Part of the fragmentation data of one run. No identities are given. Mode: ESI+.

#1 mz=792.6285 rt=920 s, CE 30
184.073 100
185.076 33
186.078 22
86.096 4
187.081 3
125.000 2

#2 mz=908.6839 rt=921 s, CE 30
184.073 100
154.808 8

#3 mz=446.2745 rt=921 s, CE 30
88.112 100
303.614 56
320.955 55
234.622 49
51.084 48
95.656 48

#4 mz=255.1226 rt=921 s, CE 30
56.021 100
78.014 92
111.043 89
102.025 83

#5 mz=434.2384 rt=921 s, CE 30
88.112 100
406.247 96
69.264 91
184.406 87
291.432 87

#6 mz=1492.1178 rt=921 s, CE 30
184.073 100
618.562 13
592.534 13
591.540 10
619.560 9
593.546 8
879.016 7
375.419 7
698.460 7
379.823 7
190.833 6

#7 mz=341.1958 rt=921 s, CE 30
88.187 100
70.498 91
286.467 90
97.796 88
65.225 87

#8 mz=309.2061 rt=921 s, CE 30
80.912 100
116.069 92
60.066 83
143.983 82

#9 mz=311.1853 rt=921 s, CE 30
78.190 100
140.696 89
280.548 87
287.652 86
81.325 80
58.454 79
265.958 79
78.756 76
204.315 76
89.576 73
148.528 71

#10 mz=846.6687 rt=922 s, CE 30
184.073 100
788.619 9

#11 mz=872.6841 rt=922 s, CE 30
184.073 100
689.544 29
146.982 16
813.538 6
119.126 5

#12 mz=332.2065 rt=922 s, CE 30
64.201 100
161.367 99
115.486 91
196.081 91
212.965 89
94.227 87
271.028 82

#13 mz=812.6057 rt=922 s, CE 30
629.566 100
753.558 82
628.561 36
146.982 25
86.096 20
184.073 18
752.554 13
643.565 11
607.566 7
754.568 7
630.571 6
170.058 5
606.560 5
87.100 3
95.086 3
446.745 2

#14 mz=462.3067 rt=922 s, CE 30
88.112 100
325.473 84
104.594 76
57.073 75
389.679 74

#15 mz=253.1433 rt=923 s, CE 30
209.784 100
168.849 96
167.118 92

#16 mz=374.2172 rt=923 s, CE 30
88.112 100
161.779 53
122.286 49
342.847 48

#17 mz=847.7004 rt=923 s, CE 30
184.073 100
185.077 11
789.618 7
243.464 2
422.637 2

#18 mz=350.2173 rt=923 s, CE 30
125.936 100
100.976 91
201.795 87
86.892 85
291.822 84
167.044 83
50.020 82
121.866 81
165.198 81
196.801 81
265.732 80
322.199 79
201.821 79
60.076 78
159.885 77
152.013 77
218.954 77
155.104 76
53.050 76
196.066 75
57.908 74
78.974 72

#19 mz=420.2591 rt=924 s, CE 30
232.425 100
195.321 96

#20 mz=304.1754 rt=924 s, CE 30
151.986 100
165.867 96
166.991 95
200.224 92

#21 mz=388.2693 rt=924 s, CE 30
88.112 100
275.548 28
266.448 24

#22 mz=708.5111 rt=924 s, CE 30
495.266 100
551.328 84
607.395 73
663.453 36
439.206 20
537.754 8

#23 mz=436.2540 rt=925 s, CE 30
149.023 100
167.034 15
182.062 9
347.877 9
349.998 9
316.307 8

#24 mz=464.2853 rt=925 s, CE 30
74.096 100
88.113 42
74.745 37
108.422 30
116.968 30

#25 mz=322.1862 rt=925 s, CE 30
266.608 100
83.891 99
105.950 95
266.271 91
138.787 85
117.804 83

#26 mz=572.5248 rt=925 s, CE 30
72.753 100
62.386 99
168.494 94
220.971 91
62.498 88

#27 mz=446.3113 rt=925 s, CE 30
88.112 100
59.060 32
59.314 30
71.493 28
193.772 28
212.512 28
133.510 28

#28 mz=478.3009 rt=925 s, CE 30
88.112 100
84.178 9
229.269 9
63.078 8

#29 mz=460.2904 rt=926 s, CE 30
159.066 100
383.316 82
119.085 56
88.112 46
59.060 36
101.006 33
137.133 32
373.096 31
302.965 31
177.804 26

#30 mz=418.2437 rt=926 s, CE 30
88.112 100
50.411 47
55.905 45

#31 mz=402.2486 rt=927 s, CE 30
88.112 100
102.128 66
296.237 38
135.989 38

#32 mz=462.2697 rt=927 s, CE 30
88.112 100
201.006 58
59.061 48
159.838 46
139.052 45
405.920 44
108.073 44
205.991 43
159.913 41

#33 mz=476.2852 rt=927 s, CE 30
59.060 100
88.112 83
51.227 47
64.889 45

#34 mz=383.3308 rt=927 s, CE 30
383.331 100
88.112 25
167.438 24
75.667 24
51.536 23
182.296 23
194.016 22

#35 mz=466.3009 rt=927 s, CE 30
59.280 100
140.358 98
51.250 94
87.941 92
450.099 88

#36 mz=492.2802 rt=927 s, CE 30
102.128 100
88.112 64
59.060 37
260.086 35
337.931 29

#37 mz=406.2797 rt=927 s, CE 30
121.798 100
311.611 99
235.138 96
51.864 96
130.918 94
104.829 93
136.674 89
137.684 88

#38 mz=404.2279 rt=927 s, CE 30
88.112 100
141.779 74
74.736 73
53.515 71
61.455 70
65.308 67
75.048 65
53.734 62

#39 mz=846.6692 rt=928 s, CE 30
184.073 100
788.622 12
94.486 4
258.092 4
225.678 3
143.779 3

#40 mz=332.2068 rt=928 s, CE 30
88.112 100
302.172 73
58.037 60
93.636 57

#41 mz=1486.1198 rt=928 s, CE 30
617.551 100
618.551 84
337.274 56
338.280 20
184.074 19
392.293 13
630.984 8
1131.849 8
943.166 8
312.278 7

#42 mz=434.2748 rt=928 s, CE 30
88.112 100
59.060 83
284.750 45
77.089 42

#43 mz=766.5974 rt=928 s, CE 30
319.196 100
701.330 59
102.128 56
259.141 54
361.274 51
340.315 47

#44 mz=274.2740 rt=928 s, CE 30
274.274 100
239.127 19
193.123 18
211.132 16
101.060 15

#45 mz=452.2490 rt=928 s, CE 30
133.086 100
239.150 76
356.572 51
62.806 49
363.401 48
102.258 48
60.574 46
81.227 45

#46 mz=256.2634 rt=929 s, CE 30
256.263 100
141.093 14
64.066 13

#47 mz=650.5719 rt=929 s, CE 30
504.889 100
565.710 79
109.101 75
80.064 70

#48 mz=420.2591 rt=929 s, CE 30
272.209 100
138.106 99
101.060 90
242.018 90

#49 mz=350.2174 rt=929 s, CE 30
193.856 100
84.438 95
137.099 94
79.394 89
99.956 88
57.137 83

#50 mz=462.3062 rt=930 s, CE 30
59.060 100
88.112 88
102.128 67
298.707 55

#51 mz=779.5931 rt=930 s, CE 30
118.123 100
617.548 83
469.430 82
248.935 75
251.169 75
231.093 74
634.710 71

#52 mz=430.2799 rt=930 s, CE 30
88.112 100
56.856 77
79.384 75
63.398 75
83.993 69
96.084 66
72.126 66
158.769 65

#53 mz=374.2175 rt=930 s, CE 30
88.112 100
75.570 81
59.060 74
85.620 64
101.478 64

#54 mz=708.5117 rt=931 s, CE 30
495.265 100
551.329 96
607.390 77
663.455 41
439.204 9
496.268 9
607.510 8
664.456 8
552.336 8
312.126 7
423.965 6
214.018 6
114.839 6

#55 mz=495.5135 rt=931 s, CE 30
59.060 100
89.059 52
109.101 43
283.176 39
272.260 32
54.071 30

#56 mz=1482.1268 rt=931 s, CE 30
613.552 100
337.274 52
614.559 29
798.238 20
170.181 17
392.295 17
1170.455 16
606.944 15
729.451 15
174.878 14

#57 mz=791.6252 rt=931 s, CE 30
184.073 100
185.076 20
186.078 10
86.096 3

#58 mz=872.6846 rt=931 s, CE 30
184.073 100
602.839 12
538.594 10
480.664 10
182.793 10
675.506 9
597.661 9

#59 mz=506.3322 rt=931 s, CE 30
88.112 100
113.059 34
155.816 30
363.080 30
316.239 27

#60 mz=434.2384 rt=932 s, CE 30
88.112 100
97.064 40
126.169 37
74.096 34
92.103 32

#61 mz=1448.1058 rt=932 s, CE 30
579.534 100
617.549 59
337.273 44
184.074 37

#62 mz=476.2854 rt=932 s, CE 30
88.112 100
59.060 75
74.096 50
209.947 43

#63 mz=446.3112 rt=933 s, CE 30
88.112 100
102.128 70
59.060 55
89.641 32
66.176 30
201.540 28

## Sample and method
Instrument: Thermo Orbitrap ID-X Tribrid
Study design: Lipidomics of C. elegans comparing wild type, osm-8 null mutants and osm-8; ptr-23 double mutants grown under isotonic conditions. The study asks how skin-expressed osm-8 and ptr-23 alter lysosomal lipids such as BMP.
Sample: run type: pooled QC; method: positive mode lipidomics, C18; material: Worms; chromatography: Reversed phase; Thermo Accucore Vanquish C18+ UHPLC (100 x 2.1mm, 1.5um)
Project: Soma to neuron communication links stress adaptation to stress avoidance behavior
